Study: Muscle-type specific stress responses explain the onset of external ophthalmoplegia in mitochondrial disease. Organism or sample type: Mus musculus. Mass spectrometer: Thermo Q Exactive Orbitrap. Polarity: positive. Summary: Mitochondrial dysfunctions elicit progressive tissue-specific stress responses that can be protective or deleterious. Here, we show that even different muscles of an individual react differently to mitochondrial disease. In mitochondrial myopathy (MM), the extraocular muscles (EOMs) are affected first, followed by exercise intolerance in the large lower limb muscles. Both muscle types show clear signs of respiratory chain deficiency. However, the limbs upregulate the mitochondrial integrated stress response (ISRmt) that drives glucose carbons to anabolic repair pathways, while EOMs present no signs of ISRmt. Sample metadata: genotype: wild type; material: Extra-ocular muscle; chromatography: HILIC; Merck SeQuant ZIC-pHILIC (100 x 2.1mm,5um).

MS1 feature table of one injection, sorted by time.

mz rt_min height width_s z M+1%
189.135 17.73 1.8e5 20 - -
132.077 17.75 3.8e5 5 - -
114.066 17.79 1.6e6 18 - -
136.022 17.79 4.9e5 7 - -
218.984 17.81 5.9e5 262 - -
203.007 17.81 5.6e5 246 1 12
176.962 17.81 1.6e5 124 - -
164.067 17.83 5.6e5 377 1 5
69.045 17.83 3.0e5 43 - -
58.065 17.83 1.8e5 26 - -
124.041 17.83 1.5e5 110 - -
118.082 17.83 1.3e5 21 - -
104.071 17.85 1.3e6 25 - -
113.090 17.85 6.0e5 13 - -
83.060 17.97 9.2e5 13 - -
59.061 17.99 1.3e6 6 - -
95.060 18.01 4.3e5 48 - -
139.123 18.03 3.4e5 13 - -
136.022 18.09 4.4e5 13 - -
132.077 18.17 8.8e5 5 - -
406.202 18.17 1.9e5 7 - -
114.066 18.21 1.6e6 20 - -
104.071 18.21 1.3e6 20 - -
83.060 18.21 9.5e5 21 - -
119.090 18.21 7.7e5 195 1 3
113.090 18.21 5.2e5 37 - -
139.123 18.21 3.6e5 5 - -
58.065 18.21 1.7e5 10 - -
114.066 18.33 1.7e6 7 - -
104.071 18.33 1.3e6 7 - -
136.022 18.33 4.4e5 8 - -
139.123 18.33 3.7e5 6 - -
139.018 18.35 1.3e6 35 - -
58.065 18.43 1.7e5 12 - -
136.022 18.47 4.2e5 13 - -
139.123 18.49 3.4e5 11 - -
104.071 18.51 1.1e6 7 - -
255.097 18.52 3.7e5 55 - -
114.066 18.56 1.7e6 46 - -
143.040 18.58 4.0e5 74 - -
